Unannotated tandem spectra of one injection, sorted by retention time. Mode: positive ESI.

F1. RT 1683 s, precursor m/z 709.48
VS (70-100%) at m/z 664.2521.
M (10-30%) at m/z 663.2336.
W (0-10%) at m/z 375.0741 385.3647 393.2853 517.5334 537.0090 548.4017 551.6451 573.0809 579.3221 581.5119 596.4499 607.2772 608.3315 629.3094 641.6689 647.3317 649.3051 664.9504 677.1315 691.2616.

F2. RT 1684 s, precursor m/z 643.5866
VS (70-100%) at m/z 625.3036 626.3460.
S (30-70%) at m/z 599.4086 607.2390.
M (10-30%) at m/z 387.2343 392.2354 423.1515 463.4347 465.3933 470.5617 475.0783 480.9684 482.4543 507.2604 541.3538 543.2289 574.9483 580.6580 584.1825 600.3387 608.2256.
W (0-10%) at m/z 408.9523.

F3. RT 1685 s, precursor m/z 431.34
VS (70-100%) at m/z 413.2677.
M (10-30%) at m/z 387.1662 414.2531.
W (0-10%) at m/z 136.8706 262.9464 345.1174 357.1065 362.2667 363.0498 367.1937 371.1663 372.2238 373.0832 385.1045 386.1321 388.1633 389.2821 390.1216 395.2697 399.1211 403.3012 404.2402.

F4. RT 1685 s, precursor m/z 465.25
VS (70-100%) at m/z 385.2606.
S (30-70%) at m/z 447.1806.
M (10-30%) at m/z 421.1962 446.0853 448.2055.
W (0-10%) at m/z 310.1324 333.1948 354.1458 384.7226 397.3310 405.1877 406.0751 418.7319 419.3235 420.2200 422.2137 423.1810 429.3242 433.3580 437.2126 438.2794 455.6588.

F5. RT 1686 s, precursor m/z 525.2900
VS (70-100%) at m/z 507.1811.
S (30-70%) at m/z 481.2592 508.2117.
M (10-30%) at m/z 385.3159 386.2892 465.2650 466.2621 469.3682 479.2739 480.1847 482.1587 497.2072 498.1719 506.2748.
W (0-10%) at m/z 328.2686 439.4576 451.1768 453.2009 457.0125 463.2156 489.3897 496.3566.

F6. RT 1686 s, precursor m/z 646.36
VS (70-100%) at m/z 628.4281.
S (30-70%) at m/z 333.1758 349.0176 600.4158 603.2509 610.9296 629.1253 644.8452.
M (10-30%) at m/z 334.2228 352.1451 387.2121 443.2536 471.6757 483.2943 499.3434 530.9404 546.3840 586.0597 604.1155 615.2575 627.2459 627.9050.

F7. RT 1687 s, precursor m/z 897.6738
VS (70-100%) at m/z 878.9396.
S (30-70%) at m/z 369.9934 481.0375 507.3396 511.3170 513.0991 547.9753 619.2137 825.3324 829.3818 841.1942 853.6912.
M (10-30%) at m/z 350.0779 387.3105 439.8378 495.1389 499.9944 549.2330 578.1547 591.2228 592.2880 826.6505.

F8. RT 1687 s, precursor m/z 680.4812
VS (70-100%) at m/z 663.3283.
S (30-70%) at m/z 371.2017 635.2793 637.1722 664.2780.
M (10-30%) at m/z 363.1145 388.3595 450.3603 466.2437 502.1557 537.1880 539.0871 570.3393 592.9934 598.1921 607.2928 609.4718 619.6597 626.6756 627.3296 638.4873 653.3662.

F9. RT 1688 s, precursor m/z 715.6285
VS (70-100%) at m/z 697.1871.
M (10-30%) at m/z 307.0663 401.4333 462.4432 498.2824 525.2542 539.5147 542.2250 543.4271 550.4329 565.2612 587.4459 588.4589 595.4396 598.4297 613.4120 642.2955 669.0489 670.4083 671.4514 688.1328 698.1371.

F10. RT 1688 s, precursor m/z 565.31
VS (70-100%) at m/z 385.3089 465.0274.
M (10-30%) at m/z 519.2183 546.2476 547.2261 548.2096.
W (0-10%) at m/z 269.2413 287.2876 345.2621 389.2167 400.9005 405.1256 437.0600 438.1153 463.3965 467.2031 477.2942 507.2814 520.2131 521.1193 522.3696 537.3898.

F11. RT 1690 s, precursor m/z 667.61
VS (70-100%) at m/z 649.3089.
S (30-70%) at m/z 621.1309 623.1446 650.0572.
M (10-30%) at m/z 295.1372 323.2954 367.2275 403.3127 491.0713 514.2510 520.9711 539.2476 573.3661 579.3793 582.2034 609.5110 611.1414 626.4254 629.5786 631.3523 635.3629 650.5602.

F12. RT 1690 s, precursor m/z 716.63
VS (70-100%) at m/z 698.2009.
S (30-70%) at m/z 273.1515 377.3718 588.2674 698.8539.
M (10-30%) at m/z 264.0832 308.9789 351.2361 363.2935 431.3964 538.4863 542.4901 560.9697 613.4755 614.2078 635.2361 655.3182 669.8499 672.3981 680.5914 697.6871 699.5978.

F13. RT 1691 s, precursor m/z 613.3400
VS (70-100%) at m/z 595.4136.
S (30-70%) at m/z 569.4328 596.3281.
M (10-30%) at m/z 195.9091 229.2013 251.2209 360.2488 375.3359 427.2734 453.3157 482.2215 485.3467 501.3029 507.4270 545.2973 567.3537 570.3124 571.3572 581.4498 584.2870 585.0893 594.5895.

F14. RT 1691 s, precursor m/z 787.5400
VS (70-100%) at m/z 664.2584.
M (10-30%) at m/z 487.2236 659.4374 663.3439 769.2650.
W (0-10%) at m/z 261.0975 417.2148 425.2991 445.2662 459.4717 460.2733 461.5125 498.2545 608.2978 650.5914 651.2918 679.1641 685.1507 699.3771 740.7665 743.2568 744.5343.

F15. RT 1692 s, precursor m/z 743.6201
VS (70-100%) at m/z 725.2543.
M (10-30%) at m/z 461.2299 476.9965 512.1332 579.9828 598.2866 639.2456 694.4342 697.2048 699.1586 700.1774 708.3459 714.1318 727.8569 728.6235.
W (0-10%) at m/z 415.2545 443.1357 616.1953 625.2592 647.3226 715.0955 726.3065.

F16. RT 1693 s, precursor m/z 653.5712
VS (70-100%) at m/z 383.1816.
S (30-70%) at m/z 361.2148 636.3071 637.3489.
M (10-30%) at m/z 214.9984 359.9429 369.2616 371.3741 384.4507 386.2794 401.1108 401.9251 479.2417 526.3401 527.6660 580.4710 595.3278 610.1108 611.2499 618.2404 619.5214 627.1014.

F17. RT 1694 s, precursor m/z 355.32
VS (70-100%) at m/z 313.1902.
S (30-70%) at m/z 314.2289.
M (10-30%) at m/z 331.1331 332.0556.
W (0-10%) at m/z 110.9758 129.0661 295.1880 296.1278 311.2394 312.2708 327.1245 337.1476 338.0845.

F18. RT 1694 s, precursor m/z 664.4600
VS (70-100%) at m/z 608.2146.
S (30-70%) at m/z 552.2632 607.2752.
M (10-30%) at m/z 551.1843.
W (0-10%) at m/z 495.1355 496.1851 620.8684 645.9868 646.6288 647.3748.

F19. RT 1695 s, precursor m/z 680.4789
VS (70-100%) at m/z 662.2053.
S (30-70%) at m/z 534.2585 621.5330 637.0492 653.3533 663.4324.
M (10-30%) at m/z 220.9523 355.2860 389.3664 438.5043 470.2050 521.0892 536.4867 541.6563 571.2912 585.0513 633.7502 635.4553 636.3925 644.3246 648.8254 650.8818.

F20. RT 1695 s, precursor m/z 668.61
VS (70-100%) at m/z 650.3898 651.2878.
S (30-70%) at m/z 624.3441.
M (10-30%) at m/z 318.0066 338.3712 355.2115 399.0508 407.3347 460.2434 507.2983 508.3520 525.4236 534.2206 581.6978 587.6854 607.6704 609.3088 622.0858 623.2926 625.4144 631.7729 639.1207.

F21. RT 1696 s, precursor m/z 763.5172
VS (70-100%) at m/z 745.1482.
S (30-70%) at m/z 719.4312 720.1234.
M (10-30%) at m/z 391.3138 429.2150 441.2410 460.7878 495.4856 507.6108 535.9182 554.2224 603.0841 610.0134 613.2758 646.1536 664.3005 680.4108 698.9311 705.0530 716.6324 725.3589 746.5352.

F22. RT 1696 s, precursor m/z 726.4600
VS (70-100%) at m/z 431.0305.
S (30-70%) at m/z 432.0754.
M (10-30%) at m/z 683.3044 708.2023.
W (0-10%) at m/z 245.1401 265.2746 386.1832 407.2186 429.1735 445.3305 448.9681 459.7084 465.4339 472.1669 473.4976 474.2110 489.4289 490.6638 545.8636 682.3890 709.2453 717.6841.

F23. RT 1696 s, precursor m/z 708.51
VS (70-100%) at m/z 663.3201.
M (10-30%) at m/z 607.3101.
W (0-10%) at m/z 438.3704 477.2197 520.4666 551.3866 581.2869 582.8594 602.8642 630.1188 648.5797 664.4373 667.3029 680.1773 690.5033 691.2427.

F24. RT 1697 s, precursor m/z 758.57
VS (70-100%) at m/z 740.2385.
S (30-70%) at m/z 342.9615 360.1254 417.2977 424.2145 499.1588 511.1747 587.3964 588.2374 598.1481 609.7404 630.0127 663.3956 678.2270 698.1459 715.6667 720.7592 723.3190 741.3690.
M (10-30%) at m/z 272.0733 479.7914 621.9805.

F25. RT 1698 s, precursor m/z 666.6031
VS (70-100%) at m/z 610.2283 648.3044.
S (30-70%) at m/z 554.3591 609.1938 649.1265.
M (10-30%) at m/z 235.1680 379.0872 438.0054 475.1344 476.9698 488.4774 492.3870 500.2288 515.1332 526.2878 533.3830 550.9382 602.6581 611.9147 619.8414 638.0726 647.6386.

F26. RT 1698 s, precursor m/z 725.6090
VS (70-100%) at m/z 431.0839.
M (10-30%) at m/z 445.3587 449.3297 657.1396 679.5674 681.1139 683.2892 707.1794 708.3154.
W (0-10%) at m/z 357.2082 364.2669 417.3060 423.2376 472.4322 507.0410 605.4216 608.0297 639.4866 644.8935 679.0301 697.7979 703.1376.

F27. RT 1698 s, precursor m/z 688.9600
VS (70-100%) at m/z 671.3471.
S (30-70%) at m/z 302.7514 475.6882 670.1297.
M (10-30%) at m/z 422.9132 434.9902 490.5228 507.1251 549.4975 560.2839 561.0396 568.3641 606.5185 625.9095 642.2670 644.2061 644.9924 652.1556 657.2181 661.4466 670.7531 672.4871.

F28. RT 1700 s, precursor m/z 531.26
VS (70-100%) at m/z 411.3351.
S (30-70%) at m/z 412.4154 451.3099.
M (10-30%) at m/z 513.2079.
W (0-10%) at m/z 239.1392 265.0677 400.1046 427.2281 442.9956 452.2146 467.3035 469.1520 470.3289 471.2130 473.1300 486.4237 487.3292 488.3255 489.2574 502.3480 512.4061 514.1747.

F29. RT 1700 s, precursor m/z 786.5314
VS (70-100%) at m/z 663.4619.
M (10-30%) at m/z 607.2896 662.8593 684.2433 768.2569.
W (0-10%) at m/z 383.4235 414.0851 428.7284 447.2476 459.2204 478.8401 516.6286 536.5607 560.2427 562.9467 606.7759 659.4269 741.5430 742.5511 743.3471 764.5193 784.5680.

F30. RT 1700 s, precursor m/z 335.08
VS (70-100%) at m/z 317.1321.
S (30-70%) at m/z 316.2574.
M (10-30%) at m/z 272.1170 273.1140 275.1390 276.1065 289.0458 290.2016 291.1376 292.1791 293.2139 306.2388 307.2780 318.1926.
W (0-10%) at m/z 248.2178 262.2274 263.3268 274.1024 276.9760 288.0921 299.1746 303.0180.

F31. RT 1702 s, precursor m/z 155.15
VS (70-100%) at m/z 72.9219.
W (0-10%) at m/z 60.0062 97.1242 108.9408 111.9093 113.1403 137.0426 137.9612.

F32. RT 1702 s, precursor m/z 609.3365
VS (70-100%) at m/z 429.3469.
M (10-30%) at m/z 591.3145.
W (0-10%) at m/z 300.2492 410.1392 433.2489 475.4642 482.9601 509.1372 521.5140 536.2275 548.3474 550.3408 551.0293 563.0604 564.9976 565.6541 566.3709 567.3680 572.7260 573.6790 590.4662 592.3691.

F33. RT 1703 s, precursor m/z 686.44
VS (70-100%) at m/z 668.3747.
S (30-70%) at m/z 627.2803 640.6040 667.3986 669.4053.
M (10-30%) at m/z 245.0916 276.1837 420.1406 430.3778 499.0565 536.2226 571.2431 587.5107 593.6136 607.5820 623.1974 639.4688 642.2531 655.2573 658.3019 664.9879.
W (0-10%) at m/z 518.3148.

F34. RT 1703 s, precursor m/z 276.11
VS (70-100%) at m/z 258.0668.
S (30-70%) at m/z 230.1209.
M (10-30%) at m/z 176.1470 190.2132 202.0822 216.0806 217.1077 218.0734 232.1132 233.0816 234.1882 248.1258 257.0158 259.1760.
W (0-10%) at m/z 160.0158 162.0195 192.0495 218.8690 220.1635 244.1693 246.1375 261.1606.

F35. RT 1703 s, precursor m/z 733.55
VS (70-100%) at m/z 697.3218 715.2484.
S (30-70%) at m/z 399.1870 411.0858 471.1341 589.8179 605.2463 656.9558 675.2931.
M (10-30%) at m/z 329.2343 388.8448 432.0551 448.9750 476.3694 479.3494 514.2113 568.1992 665.7227 674.0740 677.3289 683.1343 691.2167.

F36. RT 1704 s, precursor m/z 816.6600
VS (70-100%) at m/z 758.3925.
M (10-30%) at m/z 395.2834 428.2543 442.1736 506.2863 516.6671 611.3195 654.4031 662.6825 665.3298 692.0295 726.5059 769.9914 770.5572 772.3911 774.2742 780.5695 798.3717.
W (0-10%) at m/z 510.5762 514.4460 547.6329 757.3289.

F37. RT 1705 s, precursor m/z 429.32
VS (70-100%) at m/z 411.1121.
S (30-70%) at m/z 384.1482 412.2058.
M (10-30%) at m/z 313.1380 369.2488 370.0865 374.4045 382.9254 385.1373 386.1841 387.1194 393.1143 394.1137 401.1709 402.1964 413.1110.
W (0-10%) at m/z 317.1069 328.2085 344.1729 371.1707 397.2005 400.3113.

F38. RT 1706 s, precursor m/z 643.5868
VS (70-100%) at m/z 625.2733.
S (30-70%) at m/z 599.3282 626.2653.
M (10-30%) at m/z 331.0592 352.2092 380.9573 385.1432 412.2382 461.3181 483.1485 485.6688 492.5183 498.2577 515.1611 554.8136 571.6316 574.8033 581.2228 598.2115 608.3244 615.6354 622.4474.

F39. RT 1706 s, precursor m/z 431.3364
VS (70-100%) at m/z 413.1880.
M (10-30%) at m/z 414.2349.
W (0-10%) at m/z 293.0744 306.0676 332.2222 357.3162 360.2270 362.6969 371.1542 372.3493 373.2884 385.2301 386.1457 387.3866 388.1071 389.2007 395.1573 399.2029 403.0530 404.4650 413.7160 415.3657.

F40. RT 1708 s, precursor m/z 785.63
VS (70-100%) at m/z 683.1376.
S (30-70%) at m/z 767.5575.
M (10-30%) at m/z 478.2691 513.0066 623.0378 675.2578 685.5779 722.9784 724.3117 725.4009 727.4413 741.2208 743.4197.
W (0-10%) at m/z 452.2742 453.3882 484.1508 489.0594 563.4442 581.2341 651.0494 701.6697 716.6362.

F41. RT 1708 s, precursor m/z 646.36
VS (70-100%) at m/z 646.3539.
W (0-10%) at m/z 264.2942 303.1693 333.1249 334.2011 373.2406 407.1993 447.2278 477.3904 522.3046 535.5425 546.2177 557.3419 585.3549 586.9636 587.4798 596.4715 599.9603 602.2376 627.4359 628.3857 629.3676.

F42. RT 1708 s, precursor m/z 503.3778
VS (70-100%) at m/z 485.2393 486.1695 487.2781.
S (30-70%) at m/z 192.9666 459.3033 460.1322.
M (10-30%) at m/z 207.2164 281.0276 304.9862 314.7845 343.1397 415.0934 430.1154 435.0980 443.1708 444.9964 457.1553 458.2328 461.2549 467.2387 471.0841 475.3922.

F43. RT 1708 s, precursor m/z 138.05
VS (70-100%) at m/z 96.9818.
S (30-70%) at m/z 96.0147 110.0078.
M (10-30%) at m/z 111.0925.
W (0-10%) at m/z 69.9502 83.0051 93.9555 106.1097 108.8910 120.0490.

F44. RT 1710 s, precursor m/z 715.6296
VS (70-100%) at m/z 697.3414.
M (10-30%) at m/z 338.0460 541.3026 559.5970 571.4071 595.6006 629.5383 654.9792 657.3329 662.3999 669.1514 671.4124 685.2540 698.3164.
W (0-10%) at m/z 347.3065 357.1946 365.2942 393.0103 405.3017 644.3959 661.2327 672.4649.

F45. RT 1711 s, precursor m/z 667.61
VS (70-100%) at m/z 649.2808 650.3271.
S (30-70%) at m/z 530.5677 607.1345 609.5508 623.3342 624.1415 640.3733.
M (10-30%) at m/z 301.1793 375.2892 413.3961 446.4566 491.3236 501.1904 519.4912 554.3100 584.3308 598.9688 608.2937 620.9728 629.6069 639.3867.

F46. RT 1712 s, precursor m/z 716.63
VS (70-100%) at m/z 698.2273.
S (30-70%) at m/z 388.1662 577.2602 670.5764 672.3666 673.4692 699.0620.
M (10-30%) at m/z 218.2466 385.1698 397.0923 401.1259 413.3694 447.1279 497.2445 525.5140 567.2406 588.4346 603.2326 611.2814 616.4594 689.1677 700.3621.

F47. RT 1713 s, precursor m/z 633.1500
VS (70-100%) at m/z 614.2769 614.9826 615.4922.
S (30-70%) at m/z 368.4299 588.3112.
M (10-30%) at m/z 369.1922 369.9926 409.4105 429.3063 443.2251 469.3408 487.3649 504.1455 505.3684 543.4833 555.1494 559.4050 561.3055 572.3438 575.1556 589.0221 605.0500.

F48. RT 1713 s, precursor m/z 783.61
VS (70-100%) at m/z 765.1801.
S (30-70%) at m/z 481.0309.
M (10-30%) at m/z 387.2359 418.1667 438.2480 453.4002 459.3860 463.2863 527.5640 576.3790 612.0885 639.5723 647.1035 655.6353 658.3422 697.2620 709.7676 714.4790 737.6781 739.4791 741.8796 747.4197.

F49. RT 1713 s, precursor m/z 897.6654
VS (70-100%) at m/z 708.6934 880.5522.
S (30-70%) at m/z 383.1190 405.8126 410.8360 429.1691 509.0757 549.5061 613.8521 644.2013 736.0078 788.6663 857.1361 862.5380.
M (10-30%) at m/z 386.0544 468.3483 555.2069 594.3954 615.4974 665.5833 738.6458 762.6599.

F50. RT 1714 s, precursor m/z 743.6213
VS (70-100%) at m/z 725.4936.
S (30-70%) at m/z 683.5424 727.7222.
M (10-30%) at m/z 357.1238 408.2962 444.2053 494.2759 532.3148 588.9969 599.4080 613.5775 615.0809 655.6075 697.2494 700.3247 707.1572 724.8836.
W (0-10%) at m/z 403.1651 651.4123 657.5032 663.8832 726.2260.

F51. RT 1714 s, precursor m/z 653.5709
VS (70-100%) at m/z 653.5699.
M (10-30%) at m/z 383.2067 384.1142 609.2672 637.2359.
W (0-10%) at m/z 201.1778 218.8444 351.8828 389.3635 401.1413 474.3591 482.1230 508.0110 513.2918 565.2235 600.6724 608.3926 610.0334 619.0111 626.3896 636.0764 636.5817.

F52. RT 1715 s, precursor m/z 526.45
VS (70-100%) at m/z 228.0671.
S (30-70%) at m/z 508.3489.
M (10-30%) at m/z 210.1937 281.2984 483.3075 509.3405.
W (0-10%) at m/z 175.1268 192.9368 211.0643 264.2731 355.3445 396.2773 413.3543 453.4642 465.8633 468.3300 480.2840 481.0037 482.2946 490.2123 495.5662 499.2399.

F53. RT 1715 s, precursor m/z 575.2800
VS (70-100%) at m/z 455.3563.
M (10-30%) at m/z 456.3269 495.4551 557.1713.
W (0-10%) at m/z 239.0555 345.0514 409.1933 465.1547 471.4112 480.6662 486.9888 489.3350 490.1262 518.3306 530.5397 531.3956 532.2804 533.3298 539.1382 543.3283 556.2067 558.0789.

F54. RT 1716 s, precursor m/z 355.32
VS (70-100%) at m/z 313.1352.
S (30-70%) at m/z 314.1573.
M (10-30%) at m/z 331.0546 331.9763.
W (0-10%) at m/z 110.9641 128.9364 295.2254 296.2015 310.1094 311.1590 312.1406 337.1378 338.1107.

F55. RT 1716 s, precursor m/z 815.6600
VS (70-100%) at m/z 757.3893.
S (30-70%) at m/z 773.2653 797.4005.
M (10-30%) at m/z 725.2765 755.5302 771.4434 775.1901 798.3088 799.2605.
W (0-10%) at m/z 383.1918 387.3004 409.3963 503.4605 509.1222 574.5952 641.3856 653.1243 657.9689 679.8650 769.3845 777.2362 800.9834.

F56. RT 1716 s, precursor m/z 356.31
VS (70-100%) at m/z 314.1830 315.2475.
M (10-30%) at m/z 313.1685 332.0840 332.9958 338.0804 339.0511.
W (0-10%) at m/z 246.0476 257.2188 282.2562 283.2044 296.2103 297.0590 310.1182 311.1989 312.1006 324.1719 326.2734 328.1691 329.1311 331.0693 340.0760.

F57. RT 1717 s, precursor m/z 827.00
VS (70-100%) at m/z 782.4793 808.4263.
S (30-70%) at m/z 413.1329 416.1925 436.3476 442.0851 454.3123 493.1407 499.8490 515.1599 561.7509 603.3922 607.4207 742.9501 745.8378 767.6635 783.4199 790.2478 798.1606 807.8492 809.0920 809.6425.

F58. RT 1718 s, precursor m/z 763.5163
VS (70-100%) at m/z 745.3026.
S (30-70%) at m/z 362.8289 717.1759 719.1428 746.2675.
M (10-30%) at m/z 229.2414 256.3093 325.0530 372.1883 409.4053 440.1407 485.2788 517.3295 603.2319 613.1349 635.3615 685.5354 693.5656 696.2312 719.6601 735.5684 739.0966.

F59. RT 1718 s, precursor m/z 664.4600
VS (70-100%) at m/z 607.2886 608.2280.
S (30-70%) at m/z 552.2523.
M (10-30%) at m/z 551.2386 646.2621.
W (0-10%) at m/z 251.0286 329.3638 433.2355 475.2203 495.3047 496.2598 503.4516 505.3247 522.4108 545.4391 603.1063 604.0624 605.2593 620.5283 628.3185 633.3263 647.1456.

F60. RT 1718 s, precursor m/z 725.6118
VS (70-100%) at m/z 431.1697 432.1436.
M (10-30%) at m/z 220.9112 320.2883 408.2198 413.0219 429.2132 445.3354 449.3297 472.4380 473.1881 474.4887 523.2014 596.1347 626.2501 680.5688 682.3727 683.1710 687.7819 690.3995 707.7306 708.5182.

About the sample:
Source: Ircinia campana
MS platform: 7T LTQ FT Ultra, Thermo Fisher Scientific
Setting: near-shore hard bottom reef
Method: reverse phase LC, positive ESI, FT-ICR
Treatment: exhalent seawater
Material: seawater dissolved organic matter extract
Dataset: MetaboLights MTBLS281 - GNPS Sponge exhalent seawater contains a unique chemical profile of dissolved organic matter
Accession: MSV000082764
